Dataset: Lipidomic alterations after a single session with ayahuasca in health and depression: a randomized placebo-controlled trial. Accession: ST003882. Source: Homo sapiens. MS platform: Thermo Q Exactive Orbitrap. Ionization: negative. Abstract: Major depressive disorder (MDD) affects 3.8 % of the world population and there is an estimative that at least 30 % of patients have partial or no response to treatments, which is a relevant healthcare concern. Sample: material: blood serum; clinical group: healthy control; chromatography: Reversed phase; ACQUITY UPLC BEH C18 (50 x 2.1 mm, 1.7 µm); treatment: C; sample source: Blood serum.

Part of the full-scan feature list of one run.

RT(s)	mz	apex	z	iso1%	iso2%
479	216.9890	8.1e4	-	-	-
480	141.0117	2.7e5	-	-	-
480	468.2548	2.0e5	-	-	-
480	779.5900	1.8e5	-	-	-
480	819.5954	1.6e5	-	-	-
480	830.5908	1.2e5	-	-	-
480	157.0506	1.1e5	-	-	-
480	301.0777	1.0e5	-	-	-
480	588.3072	1.0e5	-	-	-
481	624.2361	2.0e5	-	-	-
481	453.2981	1.9e5	-	-	-
481	465.5818	1.6e5	-	-	-
481	474.8534	1.3e5	-	-	-
481	397.3318	1.2e5	-	-	-
481	487.2099	1.2e5	-	-	-
481	116.0798	8.9e4	-	-	-
481	229.1444	8.7e4	-	-	-
481	127.0765	8.6e4	-	-	-
482	186.1136	1.0e5	-	-	-
482	289.1292	9.2e4	-	-	-
482	276.9431	1.3e5	-	-	-
482	168.0302	1.1e5	-	-	-
482	178.1238	1.0e5	-	-	-
483	747.5663	1.7e5	-	-	-
483	196.9943	1.7e5	-	-	-
483	259.1553	1.5e5	-	-	-
483	287.0448	1.3e5	-	-	-
483	173.0455	1.2e5	-	-	-
483	516.3011	1.1e5	-	-	-
484	141.0244	1.5e5	-	-	-
484	357.1919	1.1e5	-	-	-
484	365.0319	9.2e4	-	-	-
484	764.5896	8.8e4	-	-	-
485	568.2259	1.3e5	-	-	-
485	621.3001	1.1e5	-	-	-
485	461.2405	1.0e5	-	-	-
485	182.9886	8.1e4	-	-	-
485	202.0294	2.0e5	-	-	-
485	412.8959	1.6e5	-	-	-
485	371.8685	1.3e5	-	-	-
485	248.0800	1.3e5	-	-	-
485	425.0536	9.8e4	-	-	-
485	149.0607	9.7e4	-	-	-
485	141.0920	8.2e4	-	-	-
486	659.5504	3.7e5	-	-	-
486	463.2927	1.5e5	-	-	-
486	329.1607	1.2e5	-	-	-
486	257.1032	1.2e5	-	-	-
486	453.3940	1.1e5	-	-	-
486	187.1341	9.5e4	-	-	-
487	843.5853	1.9e5	-	-	-
487	807.5037	1.8e5	-	-	-
487	661.5504	1.2e5	-	-	-
487	509.3502	1.0e5	-	-	-
487	224.9930	9.4e4	-	-	-
487	691.3396	8.5e4	-	-	-
487	116.4532	8.5e4	-	-	-
487	434.9323	1.6e5	-	-	-
487	599.2154	1.6e5	-	-	-
488	351.2207	1.7e5	-	-	-
488	112.0016	1.7e5	-	-	-
488	660.5537	1.7e5	-	-	-
488	300.2627	1.4e5	-	-	-
488	155.1077	1.2e5	-	-	-
488	227.1291	1.2e5	-	-	-
488	174.9925	1.1e5	-	-	-
488	685.5999	1.1e5	-	-	-
489	245.9970	1.4e5	-	-	-
489	117.0557	1.0e5	-	-	-
489	663.3191	9.7e4	-	-	-
489	126.9872	9.2e4	-	-	-
490	763.5882	3.9e5	-	-	-
490	437.0253	1.9e5	-	-	-
490	466.2656	1.2e5	-	-	-
490	125.0431	9.8e4	-	-	-
491	317.1605	1.6e5	-	-	-
491	186.1137	1.1e5	-	-	-
491	468.5525	8.6e4	-	-	-
492	141.0111	2.4e5	-	-	-
492	337.3112	1.9e5	-	-	-
492	319.0339	1.8e5	-	-	-
492	141.0616	1.4e5	-	-	-
492	131.0713	1.0e5	-	-	-
492	283.1552	9.0e4	-	-	-
493	203.0295	1.5e5	-	-	-
493	561.4510	1.3e5	-	-	-
493	423.2600	1.1e5	-	-	-
493	857.5195	5.3e5	1	66	-
493	192.1394	1.3e5	-	-	-
493	163.0400	1.3e5	-	-	-
493	396.9836	1.3e5	-	-	-
493	691.5595	1.1e5	-	-	-
493	359.2079	1.0e5	-	-	-
493	403.2705	9.8e4	-	-	-
493	375.9960	9.8e4	-	-	-
494	336.9644	2.0e5	-	-	-
494	173.0818	1.8e5	-	-	-
494	327.2541	1.3e5	-	-	-
494	814.5606	1.3e5	-	-	-
494	291.0077	1.2e5	-	-	-
494	257.2397	1.1e5	-	-	-
494	495.3179	1.1e5	-	-	-
494	223.0278	1.0e5	-	-	-
494	287.1139	1.0e5	-	-	-
495	271.1190	2.3e5	-	-	-
495	731.4771	2.2e5	-	-	-
495	331.1398	1.8e5	-	-	-
495	588.3069	1.7e5	-	-	-
495	440.2506	1.3e5	-	-	-
495	389.1819	1.2e5	-	-	-
495	283.1917	1.2e5	-	-	-
495	331.1764	1.1e5	-	-	-
495	301.1295	1.1e5	-	-	-
496	437.2766	5.3e5	-	-	-
496	778.5874	4.7e5	1	45	-
496	818.5919	2.9e5	-	-	-
496	245.9970	1.7e5	-	-	-
496	200.1739	1.6e5	-	-	-
496	157.0506	1.6e5	-	-	-
496	625.2866	1.6e5	-	-	-
496	517.2799	1.4e5	-	-	-
496	621.2977	1.3e5	-	-	-
496	127.0401	1.2e5	-	-	-
496	141.0921	1.2e5	-	-	-
496	299.1866	1.2e5	-	-	-
496	116.0799	1.1e5	-	-	-
496	301.0111	1.0e5	-	-	-
496	141.0243	1.4e5	-	-	-
496	213.0155	1.2e5	-	-	-
496	252.9787	1.1e5	-	-	-
496	209.0673	1.0e5	-	-	-
497	141.0109	2.7e5	-	-	-
497	391.3059	2.3e5	-	-	-
497	883.5346	1.7e5	-	-	-
497	688.3646	1.6e5	-	-	-
497	563.2754	1.4e5	-	-	-
497	598.2199	1.3e5	-	-	-
497	663.5283	1.2e5	-	-	-
497	473.2825	1.0e5	-	-	-
497	484.3130	9.8e4	-	-	-
498	465.4305	4.0e5	1	45	-
498	465.0335	3.1e5	-	-	-
498	279.9179	2.1e5	-	-	-
498	298.1566	1.5e5	-	-	-
498	140.9715	1.5e5	-	-	-
498	418.9138	1.5e5	-	-	-
498	224.0235	1.3e5	-	-	-
498	216.9890	1.1e5	-	-	-
499	242.2207	2.8e5	-	-	-
499	445.2670	2.4e5	-	-	-
499	687.5722	1.9e5	-	-	-
499	543.3210	1.8e5	-	-	-
499	300.2628	1.4e5	-	-	-
499	485.2135	1.3e5	-	-	-
499	474.8529	9.4e4	-	-	-
499	449.0989	1.7e5	-	-	-
499	487.2097	1.7e5	-	-	-
499	438.2782	1.6e5	-	-	-
499	529.2695	1.5e5	-	-	-
499	361.1868	1.3e5	-	-	-
499	183.0330	1.3e5	-	-	-
499	358.9458	1.2e5	-	-	-
500	548.2580	4.0e5	-	-	-
500	187.0977	2.5e5	-	-	-
500	596.3345	1.9e5	-	-	-
500	640.2661	1.8e5	-	-	-
500	162.0196	1.8e5	-	-	-
500	466.2655	1.7e5	-	-	-
500	284.0300	1.3e5	-	-	-
500	495.3452	1.2e5	-	-	-
500	699.4706	1.2e5	-	-	-
501	314.9803	1.9e5	-	-	-
501	196.9943	1.7e5	-	-	-
501	280.2364	1.7e5	-	-	-
501	271.2282	1.6e5	-	-	-
501	371.1705	1.2e5	-	-	-
501	333.1554	1.1e5	-	-	-
501	134.8652	1.1e5	-	-	-
501	257.2398	1.3e5	-	-	-
501	814.5614	1.2e5	-	-	-
502	466.5766	1.3e5	-	-	-
502	393.1710	1.2e5	-	-	-
503	282.2521	2.7e5	-	-	-
503	641.2613	1.8e5	-	-	-
503	243.1601	1.6e5	-	-	-
503	446.2608	1.4e5	-	-	-
503	142.0121	1.1e5	-	-	-
504	522.2386	2.1e5	-	-	-
504	883.5346	2.0e5	-	-	-
504	301.0775	1.6e5	-	-	-
504	259.1187	1.5e5	-	-	-
504	336.9100	1.8e5	-	-	-
504	407.2938	1.6e5	-	-	-
504	717.4621	1.6e5	-	-	-
504	565.3796	1.4e5	-	-	-
504	157.0505	1.3e5	-	-	-
504	625.2879	1.1e5	-	-	-
505	504.2172	4.7e5	-	-	-
505	841.5788	3.7e5	1	38	-
505	859.5338	3.5e5	-	-	-
